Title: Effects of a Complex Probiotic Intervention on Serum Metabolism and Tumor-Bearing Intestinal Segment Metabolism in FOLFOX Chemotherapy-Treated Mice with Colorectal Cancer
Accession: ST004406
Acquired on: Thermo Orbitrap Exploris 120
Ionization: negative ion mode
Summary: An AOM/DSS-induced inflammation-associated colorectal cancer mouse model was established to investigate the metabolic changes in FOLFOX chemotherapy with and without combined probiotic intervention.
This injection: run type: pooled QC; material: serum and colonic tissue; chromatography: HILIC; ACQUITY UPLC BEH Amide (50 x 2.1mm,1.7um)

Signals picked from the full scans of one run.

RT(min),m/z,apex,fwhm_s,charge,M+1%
3.82,235.991,7.5e5,4,-,-
3.82,203.030,7.0e5,3,-,-
3.82,300.048,6.5e5,7,1,14
3.82,314.964,6.4e5,3,-,-
3.82,154.012,5.7e5,7,-,-
3.82,374.977,5.4e5,3,-,-
3.82,288.033,5.2e5,5,1,11
3.82,214.033,5.1e5,7,-,-
3.82,275.021,4.9e5,4,-,-
3.82,331.013,4.8e5,5,-,-
3.82,71.014,4.7e5,6,-,-
3.82,508.014,4.4e5,3,-,-
3.82,327.000,3.7e5,4,-,-
3.82,376.974,3.3e5,3,-,-
3.82,325.005,2.8e5,5,1,33
3.82,346.986,2.7e5,5,-,-
3.82,510.012,2.5e5,3,-,-
3.82,238.989,2.4e5,7,-,-
3.82,279.034,2.2e5,5,-,-
3.82,403.193,2.1e5,3,-,-
3.82,308.991,1.9e5,3,-,-
3.82,313.968,1.7e5,3,-,-
3.83,273.037,1.9e6,3,1,8
3.83,300.011,3.8e5,4,-,-
3.83,347.999,2.7e5,3,-,-
3.83,267.985,1.9e5,3,-,-
3.83,317.027,1.6e5,9,-,-
3.83,214.020,1.6e5,7,-,-
3.84,236.014,1.5e6,7,1,7
3.84,251.988,6.3e5,7,1,6
3.84,217.991,5.1e5,7,-,-
3.84,318.017,4.5e5,7,-,-
3.84,349.053,3.9e5,6,-,-
3.84,333.991,2.7e5,7,-,-
3.85,318.058,5.8e5,5,1,8
3.85,301.032,2.6e5,10,-,-
3.85,160.061,2.6e5,3,-,-
3.85,305.022,1.9e5,11,-,-
3.85,190.035,1.7e5,3,-,-
3.85,317.074,1.5e5,5,-,-
3.86,226.048,9.4e5,3,-,-
3.86,300.084,9.1e5,3,-,-
3.86,373.100,3.0e5,3,-,-
3.86,322.066,2.3e5,3,-,-
3.86,303.059,1.9e5,3,-,-
3.86,395.082,1.8e5,3,-,-
3.86,359.167,1.7e5,3,-,-
3.87,217.082,1.7e6,3,1,8
3.87,347.002,3.3e5,2,-,-
3.87,386.032,2.8e5,3,-,-
3.87,328.057,2.7e5,9,-,-
3.87,264.108,2.7e5,4,-,-
3.89,346.055,1.7e6,5,1,10
3.89,146.965,1.6e6,6,-,-
3.89,236.004,3.0e5,13,-,-
3.89,223.019,2.4e5,12,-,-
3.89,428.057,2.3e5,7,-,-
3.89,283.028,1.7e5,9,-,-
3.89,244.007,1.6e5,5,-,-
3.90,198.017,1.7e6,3,1,5
3.90,254.014,1.3e6,9,-,-
3.90,240.870,6.8e5,5,-,-
3.90,219.999,4.9e5,3,-,-
3.90,238.869,4.8e5,5,-,-
3.90,237.870,4.3e5,5,-,-
3.90,235.953,4.1e5,7,-,-
3.90,234.871,3.7e5,5,-,-
3.90,211.012,3.5e5,3,-,-
3.90,236.870,2.7e5,5,-,-
3.90,239.871,2.7e5,4,-,-
3.90,143.991,2.4e5,9,-,-
3.90,242.872,2.4e5,5,-,-
3.90,353.036,2.3e5,3,-,-
3.91,308.055,8.2e5,3,-,-
3.91,534.096,6.3e5,3,-,-
3.91,243.098,3.4e5,3,-,-
3.91,317.975,2.1e5,5,-,-
3.91,158.009,1.6e5,3,-,-
3.92,274.104,1.4e6,3,-,-
3.92,203.067,1.4e6,5,1,7
3.92,517.082,7.3e5,3,-,-
3.92,539.065,7.0e5,3,1,12
3.92,295.993,6.7e5,4,-,-
3.92,362.022,4.7e5,4,-,-
3.92,302.001,4.2e5,4,-,-
3.92,343.015,4.1e5,4,-,-
3.92,413.057,4.0e5,3,-,-
3.92,377.997,4.0e5,3,-,-
3.92,561.047,3.8e5,3,-,-
3.92,272.088,3.2e5,4,-,-
3.92,435.039,2.6e5,3,-,-
3.92,364.997,2.4e5,4,-,-
3.92,283.104,2.4e5,5,-,-
3.92,444.025,2.2e5,6,-,-
3.92,296.037,2.0e5,5,-,-
3.92,370.014,1.8e5,4,-,-
3.92,577.020,1.8e5,2,-,-
3.92,399.979,1.7e5,4,-,-
3.92,255.059,1.5e5,3,-,-
3.93,219.061,1.5e6,3,1,8
3.93,171.006,1.1e6,4,-,-
3.93,226.995,1.1e6,5,1,5
3.93,202.035,1.1e6,3,-,-
3.93,158.045,1.8e5,3,-,-
3.93,582.073,1.7e5,2,-,-
3.94,191.019,1.8e6,4,1,6
3.94,306.075,1.6e6,9,-,-
3.94,353.076,1.5e6,3,1,11
3.94,323.027,1.3e6,4,1,10
3.94,260.088,1.1e6,4,1,8
3.94,307.114,7.2e5,3,1,14
3.94,226.011,5.0e5,3,-,-
3.94,320.055,4.3e5,3,-,-
3.94,244.022,3.9e5,3,-,-
3.94,96.969,3.8e5,13,-,-
3.94,560.139,2.5e5,3,-,-
3.94,375.058,2.4e5,3,-,-
3.94,580.131,1.9e5,3,-,-
3.94,405.030,1.8e5,3,-,-
3.94,315.011,1.7e5,5,-,-
3.94,132.995,1.6e5,7,-,-
3.95,257.006,1.0e6,4,1,8
3.95,201.025,8.4e5,13,-,-
3.95,217.002,6.4e5,11,1,9
3.95,194.905,6.3e5,6,-,-
3.95,210.972,6.3e5,6,-,-
3.95,343.068,4.6e5,4,-,-
3.95,244.141,3.8e5,3,-,-
3.95,558.063,2.6e5,3,-,-
3.95,330.995,2.0e5,4,-,-
3.97,288.949,8.5e5,5,-,-
3.97,331.043,5.0e5,5,-,-
3.97,385.029,2.9e5,3,-,-
3.97,282.974,2.4e5,4,-,-
3.97,313.003,2.1e5,4,-,-
3.97,287.952,1.9e5,3,-,-
3.97,209.975,1.7e5,6,-,-
3.98,354.973,8.6e5,2,-,-
3.98,356.004,5.7e5,3,-,-
3.98,270.938,5.6e5,4,-,-
3.98,419.053,5.5e5,3,-,-
3.98,420.994,5.2e5,2,-,-
3.98,367.019,4.1e5,3,-,-
3.98,130.014,1.6e5,7,-,-
3.99,275.021,2.3e5,4,-,-
4.00,97.959,1.6e6,4,-,-
4.00,236.883,1.3e6,4,-,-
4.00,79.957,7.0e5,3,-,-
4.00,156.926,5.5e5,4,-,-
4.00,198.918,5.3e5,4,-,-
4.00,176.933,4.4e5,5,-,-
4.00,198.927,4.1e5,4,-,-
4.00,175.936,3.3e5,5,-,-
4.00,294.889,2.7e5,4,-,-
4.00,178.912,2.6e5,4,-,-
4.00,1116.222,2.0e5,4,-,-
4.00,196.910,1.9e5,3,-,-
4.00,635.061,1.6e5,4,-,-
4.01,254.893,9.3e5,4,-,-
4.01,661.088,6.1e5,3,-,-
4.01,179.882,3.1e5,4,-,-
4.01,276.875,2.4e5,4,-,-
4.01,197.921,1.6e5,4,-,-
4.02,232.882,1.7e6,6,-,-
4.02,259.838,1.1e6,4,-,-
4.02,218.904,8.4e5,5,-,-
4.02,314.863,7.7e5,4,1,14
4.02,330.850,6.3e5,4,-,-
4.02,330.840,5.3e5,4,-,-
4.02,563.121,4.8e5,4,1,26
4.02,412.843,4.6e5,4,-,-
4.02,316.871,2.7e5,4,-,-
4.02,234.879,2.1e5,5,-,-
4.02,428.817,2.0e5,4,-,-
4.02,220.938,1.9e5,4,-,-
4.02,452.796,1.8e5,4,-,-
4.02,217.908,1.5e5,4,-,-
4.02,218.913,1.5e5,4,-,-
4.04,239.991,1.7e6,3,-,-
4.04,352.831,1.6e6,3,-,-
4.04,456.806,1.2e6,3,-,-
4.04,472.780,1.1e6,3,-,-
4.04,606.072,9.6e5,3,-,-
4.04,450.800,7.1e5,2,-,-
4.04,434.826,6.8e5,3,-,-
4.04,196.885,5.2e5,4,-,-
4.04,338.852,5.0e5,3,-,-
4.04,576.755,3.5e5,2,-,-
4.04,592.729,3.2e5,2,-,-
4.04,570.747,2.8e5,3,-,-
4.04,354.827,2.7e5,5,-,-
4.04,488.754,2.5e5,3,-,-
4.04,474.777,2.2e5,2,-,-
4.04,368.805,2.0e5,4,-,-
4.04,554.776,1.8e5,4,-,-
4.04,274.103,1.7e5,4,-,-
4.04,415.305,1.7e5,71,-,-
4.05,224.980,6.5e5,3,-,-
4.05,288.986,4.6e5,3,-,-
4.05,200.944,4.2e5,3,-,-
